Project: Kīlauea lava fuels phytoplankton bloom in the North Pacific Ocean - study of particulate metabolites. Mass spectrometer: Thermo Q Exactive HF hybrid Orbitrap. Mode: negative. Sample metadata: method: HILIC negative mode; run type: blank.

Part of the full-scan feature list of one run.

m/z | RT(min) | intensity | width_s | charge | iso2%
248.0545 | 10.08 | 4.5e5 | 34 | - | -
144.8689 | 10.10 | 4.1e6 | 7 | - | -
196.0646 | 10.11 | 5.9e5 | 36 | - | -
146.8659 | 10.13 | 4.2e6 | 27 | - | -
148.8630 | 10.13 | 1.4e6 | 27 | - | -
126.9027 | 10.13 | 3.8e5 | 31 | - | -
98.9658 | 10.14 | 9.5e5 | 20 | - | -
132.8855 | 10.16 | 1.1e7 | 35 | - | -
129.8920 | 10.16 | 2.9e6 | 17 | - | -
96.9687 | 10.16 | 2.2e6 | 29 | - | -
134.8827 | 10.16 | 1.8e6 | 35 | - | -
110.9250 | 10.16 | 3.5e5 | 36 | 1 | 74
258.7643 | 10.16 | 3.3e5 | 7 | - | -
132.8670 | 10.17 | 2.4e6 | 8 | - | -
155.9104 | 10.17 | 1.5e6 | 4 | - | -
157.9076 | 10.17 | 1.1e6 | 4 | - | -
169.8334 | 10.21 | 7.0e5 | 11 | - | -
167.8361 | 10.21 | 4.8e5 | 9 | - | -
61.1146 | 10.22 | 3.8e5 | 7 | - | -
60.8695 | 10.22 | 3.7e5 | 6 | - | -
61.9871 | 10.24 | 2.0e6 | 22 | - | -
90.9702 | 10.24 | 1.4e6 | 6 | - | -
116.9275 | 10.27 | 7.7e5 | 6 | - | -
123.9011 | 10.28 | 8.7e5 | 233 | - | -
114.9352 | 10.28 | 3.4e5 | 27 | - | -
61.9871 | 10.30 | 2.0e6 | 13 | - | -
166.0537 | 10.30 | 2.0e6 | 46 | 1 | 7
60.8695 | 10.32 | 4.3e5 | 7 | - | -
61.1147 | 10.32 | 4.1e5 | 14 | - | -
125.8991 | 10.32 | 3.4e5 | 38 | - | -
60.9828 | 10.38 | 5.0e5 | 11 | - | -
61.0018 | 10.44 | 3.7e5 | 9 | - | -
348.8700 | 10.46 | 6.9e5 | 81 | - | -
61.0170 | 10.47 | 3.8e5 | 5 | - | -
74.9926 | 10.50 | 7.3e5 | 25 | - | -
116.9275 | 10.52 | 1.1e6 | 22 | - | -
60.9832 | 10.52 | 6.3e5 | 18 | - | -
61.9871 | 10.54 | 2.2e6 | 9 | - | -
61.0170 | 10.55 | 3.6e5 | 7 | - | -
346.8723 | 10.58 | 8.0e5 | 89 | - | -
106.0400 | 10.58 | 4.1e5 | 11 | - | -
60.8692 | 10.68 | 3.4e5 | 5 | - | -
61.0011 | 10.70 | 4.7e5 | 7 | - | -
205.1595 | 10.70 | 4.0e5 | 168 | 1 | -
61.1146 | 10.70 | 3.6e5 | 12 | - | -
115.0027 | 10.71 | 1.1e6 | 8 | - | -
61.9871 | 10.73 | 2.1e6 | 11 | - | -
95.9750 | 10.73 | 5.8e5 | 9 | - | -
273.0292 | 10.73 | 5.3e5 | 8 | - | -
60.8695 | 10.73 | 3.5e5 | 25 | - | -
116.9275 | 10.78 | 1.1e6 | 19 | - | -
74.9926 | 10.81 | 8.4e5 | 37 | - | -
115.0027 | 10.95 | 1.1e6 | 8 | - | -
71.0126 | 10.95 | 4.4e5 | 10 | - | -
154.9466 | 10.96 | 1.6e6 | 83 | - | -
91.0581 | 10.96 | 6.0e5 | 10 | - | -
172.9574 | 10.98 | 2.4e6 | 86 | - | -
76.9689 | 10.98 | 1.6e6 | 110 | - | -
155.0585 | 10.99 | 9.9e5 | 12 | 1 | -
94.9795 | 11.04 | 8.2e6 | 121 | - | -
128.0316 | 11.04 | 3.8e6 | 11 | 1 | -
60.9831 | 11.04 | 6.8e5 | 6 | - | -
61.1146 | 11.09 | 4.2e5 | 10 | - | -
60.8694 | 11.09 | 3.8e5 | 10 | - | -
125.8991 | 11.12 | 3.6e5 | 215 | - | -
106.0400 | 11.13 | 4.4e5 | 17 | - | -
61.0170 | 11.13 | 4.3e5 | 4 | - | -
95.9791 | 11.15 | 4.6e5 | 105 | - | -
106.0400 | 11.23 | 5.7e5 | 6 | - | -
74.9926 | 11.26 | 9.3e5 | 6 | - | -
114.9351 | 11.26 | 3.7e5 | 4 | - | -
273.0292 | 11.27 | 5.9e5 | 8 | - | -
116.9275 | 11.35 | 1.0e6 | 26 | - | -
61.1147 | 11.42 | 4.2e5 | 8 | - | -
116.9275 | 11.44 | 1.2e6 | 43 | - | -
194.9055 | 11.44 | 9.0e5 | 113 | - | -
114.9352 | 11.45 | 3.3e5 | 4 | - | -
106.0400 | 11.50 | 1.1e6 | 4 | - | -
60.9831 | 11.50 | 7.0e5 | 27 | - | -
107.0352 | 11.50 | 5.3e5 | 6 | - | -
61.0009 | 11.51 | 6.1e5 | 6 | - | -
61.0170 | 11.53 | 4.2e5 | 10 | - | -
61.1145 | 11.56 | 4.3e5 | 7 | - | -
60.8699 | 11.58 | 3.8e5 | 14 | - | -
399.1552 | 11.61 | 3.7e5 | 9 | - | -
353.1499 | 11.62 | 7.2e6 | 11 | - | -
389.1267 | 11.62 | 2.3e6 | 9 | - | -
352.1465 | 11.62 | 9.9e5 | 10 | - | -
391.1234 | 11.62 | 7.3e5 | 9 | - | -
60.9830 | 11.62 | 6.2e5 | 11 | - | -
388.1234 | 11.62 | 3.4e5 | 8 | - | -
61.0170 | 11.67 | 5.0e5 | 4 | - | -
121.0285 | 11.69 | 8.2e5 | 16 | 1 | -
60.9672 | 11.69 | 4.0e5 | 13 | - | -
165.0187 | 11.70 | 2.2e6 | 14 | 1 | -
60.8693 | 11.72 | 4.1e5 | 4 | - | -
114.9352 | 11.72 | 3.3e5 | 9 | - | -
61.0006 | 11.73 | 7.5e5 | 112 | - | -
61.1147 | 11.73 | 4.4e5 | 11 | - | -
60.9831 | 11.78 | 6.1e5 | 5 | - | -
106.0400 | 11.81 | 4.4e5 | 8 | - | -
104.0343 | 11.87 | 3.6e5 | 9 | - | -
351.0416 | 11.94 | 3.0e6 | 14 | 1 | -
139.0315 | 11.97 | 5.7e5 | 15 | - | -
74.9926 | 12.02 | 9.6e5 | 45 | - | -
60.8695 | 12.02 | 3.7e5 | 12 | - | -
106.0400 | 12.06 | 8.0e5 | 5 | - | -
114.9352 | 12.16 | 3.4e5 | 10 | - | -
60.9829 | 12.33 | 6.7e5 | 11 | - | -
80.9640 | 12.36 | 8.0e5 | 23 | - | -
61.1146 | 12.36 | 4.7e5 | 11 | - | -
74.9926 | 12.39 | 1.1e6 | 24 | - | -
60.9830 | 12.46 | 6.9e5 | 8 | - | -
114.9352 | 12.46 | 3.6e5 | 16 | - | -
215.0741 | 12.46 | 3.6e5 | 230 | - | -
391.1234 | 12.47 | 4.6e5 | 7 | - | -
61.0170 | 12.47 | 4.5e5 | 6 | - | -
375.1193 | 12.47 | 3.7e5 | 8 | - | -
353.1498 | 12.49 | 5.5e6 | 10 | - | -
389.1266 | 12.49 | 1.1e6 | 8 | - | -
352.1464 | 12.49 | 7.5e5 | 11 | - | -
106.0400 | 12.50 | 4.9e5 | 8 | - | -
61.1146 | 12.66 | 3.9e5 | 11 | - | -
60.8695 | 12.66 | 3.8e5 | 13 | - | -
61.1146 | 12.74 | 3.9e5 | 5 | - | -
148.9611 | 12.77 | 6.5e5 | 189 | 1 | -
132.9834 | 12.79 | 3.5e5 | 28 | - | -
60.9830 | 12.83 | 5.9e5 | 21 | - | -
60.8695 | 12.85 | 4.1e5 | 10 | - | -
61.1145 | 12.85 | 4.1e5 | 5 | - | -
206.9522 | 12.88 | 3.8e5 | 131 | - | -
77.0534 | 12.93 | 6.1e5 | 10 | - | -
117.0183 | 12.95 | 5.4e5 | 11 | - | -
121.0434 | 12.96 | 5.4e6 | 11 | 1 | -
106.0400 | 12.96 | 7.2e5 | 6 | - | -
61.1146 | 12.96 | 4.0e5 | 10 | - | -
60.9827 | 12.98 | 5.4e5 | 6 | - | -
171.0155 | 12.99 | 7.2e5 | 9 | - | -
114.9352 | 12.99 | 3.4e5 | 36 | - | -
106.0400 | 13.09 | 7.5e5 | 4 | - | -
60.9830 | 13.13 | 7.0e5 | 15 | - | -
61.1147 | 13.15 | 4.1e5 | 11 | - | -
60.8694 | 13.15 | 4.0e5 | 21 | - | -
61.0006 | 13.23 | 7.4e5 | 73 | - | -
61.1147 | 13.24 | 4.4e5 | 7 | - | -
60.8698 | 13.26 | 3.9e5 | 10 | - | -
61.0017 | 13.30 | 6.6e5 | 5 | - | -
106.0400 | 13.37 | 5.8e5 | 5 | - | -
61.0170 | 13.41 | 5.0e5 | 9 | - | -
222.9299 | 13.41 | 4.3e5 | 132 | - | -
60.9830 | 13.48 | 6.5e5 | 13 | - | -
61.1146 | 13.52 | 4.2e5 | 14 | - | -
106.0400 | 13.54 | 1.2e6 | 4 | - | -
165.0187 | 13.54 | 5.6e5 | 12 | - | -
60.8699 | 13.54 | 3.3e5 | 8 | - | -
132.9834 | 13.60 | 3.5e5 | 58 | - | -
133.0133 | 13.62 | 4.2e5 | 24 | - | -
114.9352 | 13.63 | 3.4e5 | 14 | - | -
339.9047 | 13.68 | 7.1e5 | 190 | - | -
60.9831 | 13.68 | 6.8e5 | 17 | - | -
61.1145 | 13.68 | 4.2e5 | 5 | - | -
61.1146 | 13.76 | 4.2e5 | 12 | - | -
114.9352 | 13.79 | 3.9e5 | 8 | - | -
106.0400 | 13.81 | 7.1e5 | 5 | - | -
60.8694 | 13.82 | 4.3e5 | 6 | - | -
114.9352 | 13.90 | 3.4e5 | 5 | - | -
60.8695 | 13.92 | 4.3e5 | 11 | - | -
61.0006 | 13.96 | 7.3e5 | 55 | - | -
74.9926 | 13.99 | 1.2e6 | 132 | - | -
60.9829 | 14.03 | 6.3e5 | 8 | - | -
103.9979 | 14.04 | 4.4e5 | 39 | - | -
106.0400 | 14.07 | 6.1e5 | 5 | - | -
114.9352 | 14.09 | 4.0e5 | 11 | - | -
61.0015 | 14.10 | 4.3e5 | 6 | - | -
61.1146 | 14.10 | 4.0e5 | 13 | - | -
116.9275 | 14.12 | 1.7e6 | 4 | - | -
114.9351 | 14.15 | 3.6e5 | 5 | - | -
367.0364 | 14.22 | 7.2e5 | 14 | - | -
60.9831 | 14.22 | 6.7e5 | 33 | - | -
60.0080 | 14.25 | 1.2e6 | 367 | 1 | -
114.9352 | 14.29 | 3.4e5 | 8 | - | -
61.0012 | 14.31 | 3.9e5 | 6 | - | -
90.9702 | 14.37 | 2.9e6 | 272 | - | -
60.8695 | 14.37 | 3.5e5 | 25 | - | -
114.9352 | 14.39 | 3.4e5 | 7 | - | -
106.0400 | 14.42 | 5.7e5 | 4 | - | -
114.9352 | 14.51 | 3.7e5 | 12 | - | -
61.1147 | 14.53 | 4.2e5 | 13 | - | -
106.0400 | 14.53 | 3.5e5 | 6 | - | -
148.9611 | 14.58 | 6.5e5 | 33 | - | -
60.8704 | 14.66 | 3.8e5 | 5 | - | -
106.0400 | 14.67 | 5.0e5 | 7 | - | -
61.0169 | 14.72 | 4.6e5 | 16 | - | -
94.9795 | 14.73 | 1.7e6 | 132 | - | -
60.9830 | 14.77 | 7.8e5 | 11 | - | -
61.1147 | 14.77 | 5.2e5 | 19 | - | -
60.8694 | 14.77 | 4.9e5 | 7 | - | -
548.7465 | 14.80 | 3.8e5 | 4 | - | -
61.9952 | 14.81 | 6.5e6 | 682 | - | -
62.9961 | 14.81 | 5.2e6 | 681 | - | -
